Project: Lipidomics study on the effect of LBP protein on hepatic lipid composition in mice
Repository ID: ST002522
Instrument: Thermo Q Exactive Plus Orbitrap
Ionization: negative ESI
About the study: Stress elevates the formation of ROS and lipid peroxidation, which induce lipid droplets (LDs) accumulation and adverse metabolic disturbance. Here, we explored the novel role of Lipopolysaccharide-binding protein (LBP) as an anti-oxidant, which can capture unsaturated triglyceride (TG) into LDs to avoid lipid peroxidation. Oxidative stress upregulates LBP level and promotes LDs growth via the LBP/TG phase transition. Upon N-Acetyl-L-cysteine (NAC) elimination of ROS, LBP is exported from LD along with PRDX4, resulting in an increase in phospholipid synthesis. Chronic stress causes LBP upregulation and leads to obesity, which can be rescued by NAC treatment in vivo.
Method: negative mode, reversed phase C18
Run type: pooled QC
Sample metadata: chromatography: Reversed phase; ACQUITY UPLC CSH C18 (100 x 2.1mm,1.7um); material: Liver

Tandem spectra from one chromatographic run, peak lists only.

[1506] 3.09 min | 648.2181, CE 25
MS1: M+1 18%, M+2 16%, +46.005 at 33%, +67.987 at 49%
mz = np.array([220.2390,285.9774,534.2275,536.2427,552.2360,562.6528,580.2325])
intensity = np.array([7,18,16,43,14,7,100])

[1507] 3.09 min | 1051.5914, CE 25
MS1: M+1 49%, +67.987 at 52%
mz = np.array([196.0351,283.2622,480.3065,548.2952,570.1998,786.5463,983.6031])
intensity = np.array([5,58,100,5,6,2,8])

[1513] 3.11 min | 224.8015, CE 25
mz = np.array([126.9032,224.8015])
intensity = np.array([6,100])

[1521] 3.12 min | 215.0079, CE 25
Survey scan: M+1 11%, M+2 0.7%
mz = np.array([214.9590,215.0079,215.0559,215.1269])
intensity = np.array([1,100,1,1])

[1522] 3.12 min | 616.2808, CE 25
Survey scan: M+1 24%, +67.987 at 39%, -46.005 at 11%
mz = np.array([112.9840,196.0368,283.2622,397.2437,480.3064,502.2805,548.2856])
intensity = np.array([4,9,53,3,100,2,25])

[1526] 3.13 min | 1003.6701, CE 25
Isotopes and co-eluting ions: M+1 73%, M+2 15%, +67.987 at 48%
mz = np.array([196.0354,283.2620,480.3058])
intensity = np.array([5,69,100])

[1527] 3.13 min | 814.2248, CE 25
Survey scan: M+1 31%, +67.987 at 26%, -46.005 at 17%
mz = np.array([174.9541,236.9466,304.9326,325.9921,372.9192,413.2181,440.9057,564.2582,632.2450,678.2329])
intensity = np.array([45,19,67,34,78,25,14,100,59,15])

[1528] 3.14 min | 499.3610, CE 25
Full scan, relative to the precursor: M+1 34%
mz = np.array([125.0952,174.9536,187.0956,226.9157,243.1224,247.1152,255.2308,261.1326,338.7637,499.3652])
intensity = np.array([89,6,52,15,37,6,100,40,6,46])

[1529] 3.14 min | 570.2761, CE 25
mz = np.array([196.0358,240.0001,258.0103,283.2627,284.2651,285.2685,285.9311,510.3435,524.2700,570.2804])
intensity = np.array([23,8,9,27,24,21,35,55,100,12])

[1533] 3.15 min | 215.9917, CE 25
mz = np.array([144.0071,215.9913])
intensity = np.array([2,100])

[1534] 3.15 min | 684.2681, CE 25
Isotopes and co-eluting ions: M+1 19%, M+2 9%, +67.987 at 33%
mz = np.array([112.9838,196.0362,264.0225,283.2621,353.9320,371.9423,480.3064,502.2879,548.2886,638.2009])
intensity = np.array([12,6,3,42,4,8,100,3,26,5])

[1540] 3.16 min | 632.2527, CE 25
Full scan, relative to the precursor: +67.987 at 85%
mz = np.array([164.9252,196.0357,223.9611,283.2631,297.9982,325.9936,403.1884,413.2197,480.3069,564.2589])
intensity = np.array([4,13,4,12,7,36,5,28,18,100])

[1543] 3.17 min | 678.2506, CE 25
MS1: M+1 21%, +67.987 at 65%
mz = np.array([174.9538,236.9460,279.9886,297.9989,304.9330,325.9936,365.9841,413.2194,564.2582,632.2462])
intensity = np.array([6,7,7,14,9,28,7,20,100,14])

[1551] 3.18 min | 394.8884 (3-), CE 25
mz = np.array([78.6555,102.9471,112.9839,146.9367,174.9540,190.9266,258.9131,282.8493,326.8402,429.2475])
intensity = np.array([4,5,6,32,10,100,13,8,8,4])

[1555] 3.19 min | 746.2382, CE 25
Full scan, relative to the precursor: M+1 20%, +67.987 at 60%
mz = np.array([174.9542,236.9468,297.9996,304.9334,325.9928,372.9217,413.2179,564.2584,632.2455,678.2379])
intensity = np.array([17,22,13,41,31,34,24,100,46,11])

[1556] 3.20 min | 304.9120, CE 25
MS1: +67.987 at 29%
mz = np.array([146.9593,158.9765,174.9541,304.9124])
intensity = np.array([17,4,100,4])

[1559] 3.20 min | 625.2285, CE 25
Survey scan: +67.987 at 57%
mz = np.array([234.1111,285.9750,311.6916,507.2409,550.3617,579.2253])
intensity = np.array([20,70,20,35,19,100])

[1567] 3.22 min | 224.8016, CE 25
mz = np.array([126.9031,224.8016])
intensity = np.array([6,100])

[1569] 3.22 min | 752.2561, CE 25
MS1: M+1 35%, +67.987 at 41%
mz = np.array([112.9837,196.0358,283.2629,378.8770,399.9385,480.3063,548.2869,616.2752,638.2055,706.1925])
intensity = np.array([34,7,27,7,9,100,40,7,11,6])

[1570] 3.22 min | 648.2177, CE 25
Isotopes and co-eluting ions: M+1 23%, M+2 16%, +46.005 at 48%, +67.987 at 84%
mz = np.array([211.0874,228.1801,536.2384,539.9159,552.2400,580.2298])
intensity = np.array([13,13,53,15,23,100])

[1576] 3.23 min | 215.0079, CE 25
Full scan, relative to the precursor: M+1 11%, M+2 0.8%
mz = np.array([214.9583,215.0078])
intensity = np.array([1,100])

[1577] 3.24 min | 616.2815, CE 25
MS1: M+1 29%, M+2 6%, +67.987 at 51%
mz = np.array([112.9835,196.0359,264.0104,283.2621,480.3062,548.2859])
intensity = np.array([3,6,3,52,100,26])

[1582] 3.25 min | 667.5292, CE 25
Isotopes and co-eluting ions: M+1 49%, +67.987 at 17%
mz = np.array([115.0383,255.2309,256.2348,667.5294])
intensity = np.array([2,100,4,26])

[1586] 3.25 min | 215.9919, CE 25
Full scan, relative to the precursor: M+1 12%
mz = np.array([144.0073,215.9917])
intensity = np.array([2,100])

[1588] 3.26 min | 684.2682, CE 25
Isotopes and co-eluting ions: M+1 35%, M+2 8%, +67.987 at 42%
mz = np.array([112.9839,196.0370,283.2621,353.9323,371.9423,480.3063,502.2849,548.2879,616.2638,638.1989])
intensity = np.array([14,7,44,3,9,100,5,22,3,5])

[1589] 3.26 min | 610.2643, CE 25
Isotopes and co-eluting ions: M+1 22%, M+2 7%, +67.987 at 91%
mz = np.array([123.1510,164.9259,196.0365,223.9617,279.9881,297.9989,403.1909,447.1804,518.2521,564.2575])
intensity = np.array([3,4,13,4,9,43,10,8,8,100])

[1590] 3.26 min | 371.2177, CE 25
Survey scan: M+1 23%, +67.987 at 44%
mz = np.array([205.1934,259.2404,303.2307,371.2181])
intensity = np.array([2,7,100,24])

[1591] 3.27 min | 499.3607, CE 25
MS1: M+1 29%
mz = np.array([125.0953,158.9759,174.9540,187.0953,243.1218,250.8947,255.2310,261.1324,294.8868,499.3629])
intensity = np.array([100,16,12,49,43,12,100,52,32,47])

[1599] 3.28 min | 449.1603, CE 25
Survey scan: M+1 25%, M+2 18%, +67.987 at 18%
mz = np.array([87.9238,103.9185,104.9263,166.9784,180.9942,303.2308,357.1501,359.1666,405.1727,449.1627])
intensity = np.array([6,12,7,5,12,21,6,8,100,14])

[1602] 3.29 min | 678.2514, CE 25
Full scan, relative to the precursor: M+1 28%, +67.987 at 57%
mz = np.array([174.9540,236.9466,279.9882,297.9996,304.9339,325.9937,365.9861,413.2198,564.2582,632.2397])
intensity = np.array([9,5,7,15,12,29,6,21,100,11])

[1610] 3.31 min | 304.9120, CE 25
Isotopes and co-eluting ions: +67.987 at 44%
mz = np.array([146.9592,158.9768,174.9541,304.9129])
intensity = np.array([17,5,100,4])

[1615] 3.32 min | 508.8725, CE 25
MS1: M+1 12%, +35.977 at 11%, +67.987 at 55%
mz = np.array([174.9541,224.0676,242.0785,283.2621,304.9116,311.2851])
intensity = np.array([12,9,2,100,37,3])

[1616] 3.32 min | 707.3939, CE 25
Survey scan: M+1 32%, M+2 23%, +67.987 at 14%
mz = np.array([209.8981,303.2299,304.9116,471.2164,661.3888,663.4039,707.3924])
intensity = np.array([4,37,6,4,10,100,36])

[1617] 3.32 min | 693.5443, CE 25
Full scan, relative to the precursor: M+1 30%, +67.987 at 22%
mz = np.array([125.0953,174.9541,201.1117,255.2311,281.2109,281.2466,283.2621,284.2641,579.2222,693.5458])
intensity = np.array([5,7,10,13,4,100,6,4,5,6])

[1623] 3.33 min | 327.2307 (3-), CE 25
mz = np.array([102.9469,112.9841,146.9367,152.8942,174.9541,190.9264,229.1932,282.8507,283.2411,298.8456])
intensity = np.array([18,4,100,3,9,92,4,8,19,7])

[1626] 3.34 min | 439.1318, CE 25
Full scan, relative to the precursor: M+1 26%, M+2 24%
mz = np.array([122.8918,148.9077,184.9484,302.8941,303.2304,371.2201,393.1208,393.1699,395.1421,395.2115])
intensity = np.array([10,8,20,8,8,7,9,9,100,11])

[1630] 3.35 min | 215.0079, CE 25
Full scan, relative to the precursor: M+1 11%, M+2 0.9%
mz = np.array([215.0078,215.0470,215.0570])
intensity = np.array([100,1,1])

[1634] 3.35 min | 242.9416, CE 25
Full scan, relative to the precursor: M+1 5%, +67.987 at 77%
mz = np.array([110.0229,146.9593,174.9541,200.0546])
intensity = np.array([3,29,100,2])

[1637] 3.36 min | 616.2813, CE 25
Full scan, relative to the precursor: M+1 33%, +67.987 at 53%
mz = np.array([112.0741,196.0349,220.1013,227.0640,283.2619,310.9123,311.9108,480.3064,548.2861])
intensity = np.array([4,9,4,9,49,5,6,100,24])

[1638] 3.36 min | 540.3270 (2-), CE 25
mz = np.array([111.4508,122.7865,147.2036,229.4120,234.9307,235.9299,255.2314,340.3975,354.3507,480.3068])
intensity = np.array([5,5,5,6,33,18,52,5,5,100])

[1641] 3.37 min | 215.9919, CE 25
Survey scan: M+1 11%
mz = np.array([144.0070,215.9913])
intensity = np.array([2,100])

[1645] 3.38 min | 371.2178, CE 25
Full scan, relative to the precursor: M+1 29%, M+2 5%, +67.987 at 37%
mz = np.array([166.9232,259.2405,303.2307,303.2662,371.2172])
intensity = np.array([3,5,100,2,26])

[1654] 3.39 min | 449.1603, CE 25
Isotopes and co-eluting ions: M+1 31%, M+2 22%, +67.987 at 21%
mz = np.array([103.9183,174.9539,180.9935,227.2141,227.2377,303.2307,312.8650,359.1679,405.1740,449.1586])
intensity = np.array([14,19,10,12,10,25,13,9,100,12])

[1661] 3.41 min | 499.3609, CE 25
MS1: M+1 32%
mz = np.array([125.0953,158.9766,174.9545,187.0956,226.9646,243.1217,255.2310,261.1325,294.8848,499.3623])
intensity = np.array([86,13,16,51,10,40,100,44,45,43])

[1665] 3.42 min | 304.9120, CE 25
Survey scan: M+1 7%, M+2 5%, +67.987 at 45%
mz = np.array([146.9593,158.9767,174.9541,304.9116])
intensity = np.array([16,5,100,4])

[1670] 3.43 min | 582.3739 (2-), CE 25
mz = np.array([79.7633,144.3334,192.2284,224.4819,273.9087,297.2784,353.2679,522.3523,925.4636,1006.3536])
intensity = np.array([6,6,6,6,6,51,7,100,6,7])

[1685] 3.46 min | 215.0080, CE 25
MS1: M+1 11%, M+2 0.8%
mz = np.array([214.9582,215.0078,215.0469,215.0563,215.1268])
intensity = np.array([1,100,1,1,1])

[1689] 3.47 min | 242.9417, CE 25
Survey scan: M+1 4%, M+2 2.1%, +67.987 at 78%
mz = np.array([110.0230,146.9592,174.9541])
intensity = np.array([2,28,100])

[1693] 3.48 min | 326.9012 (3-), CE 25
mz = np.array([102.9467,146.9367,174.9543,190.9265,227.3731,282.8502,283.2410,298.8457,301.5313,518.2953])
intensity = np.array([17,100,9,85,5,11,5,7,6,4])

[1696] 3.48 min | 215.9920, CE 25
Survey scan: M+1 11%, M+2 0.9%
mz = np.array([144.0070,215.9918])
intensity = np.array([2,100])

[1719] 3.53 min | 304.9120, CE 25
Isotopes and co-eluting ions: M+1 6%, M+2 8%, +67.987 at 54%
mz = np.array([146.9593,158.9767,174.9541,304.9106])
intensity = np.array([17,5,100,3])

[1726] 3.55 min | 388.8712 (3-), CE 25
mz = np.array([146.9595,174.9541,217.8460,230.7469,264.8946,276.8947,301.5435,320.8834,481.2780,797.9378])
intensity = np.array([3,100,3,3,4,22,4,26,3,4])

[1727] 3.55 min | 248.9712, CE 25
mz = np.array([112.9838,136.9084,152.9149,180.9105,198.9212,220.9030,248.9711])
intensity = np.array([100,4,3,96,5,3,90])

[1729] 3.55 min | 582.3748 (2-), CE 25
mz = np.array([224.0663,297.2775,522.3530])
intensity = np.array([5,59,100])

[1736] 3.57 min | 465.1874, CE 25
mz = np.array([98.9540,140.0097,156.9533,174.9543,184.9484,196.0358,227.2303,419.1822,419.2389,437.1903])
intensity = np.array([6,7,6,31,100,12,9,38,5,11])

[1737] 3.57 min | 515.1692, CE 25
mz = np.array([146.9593,147.0467,174.9541,216.9198,234.9309,242.9417,310.8677,310.9286,378.8550,515.1652])
intensity = np.array([3,2,100,14,79,57,34,8,18,9])

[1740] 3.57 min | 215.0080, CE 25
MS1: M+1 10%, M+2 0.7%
mz = np.array([214.9586,215.0078,215.0466,215.0562,215.1270])
intensity = np.array([1,100,1,1,1])

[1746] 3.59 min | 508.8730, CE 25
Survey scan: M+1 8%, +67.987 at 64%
mz = np.array([174.9542,224.0682,227.0243,283.2622,283.2888,294.8896,304.9117,310.8691,440.8237])
intensity = np.array([14,8,3,100,2,2,32,4,3])

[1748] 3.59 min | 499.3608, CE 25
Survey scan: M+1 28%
mz = np.array([125.0953,187.0954,226.8676,243.1216,255.2313,261.1317,278.9133,294.8881,362.8761,499.3632])
intensity = np.array([87,44,13,30,100,43,9,50,12,44])

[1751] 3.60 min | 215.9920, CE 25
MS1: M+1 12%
mz = np.array([144.0072,215.9915])
intensity = np.array([2,100])
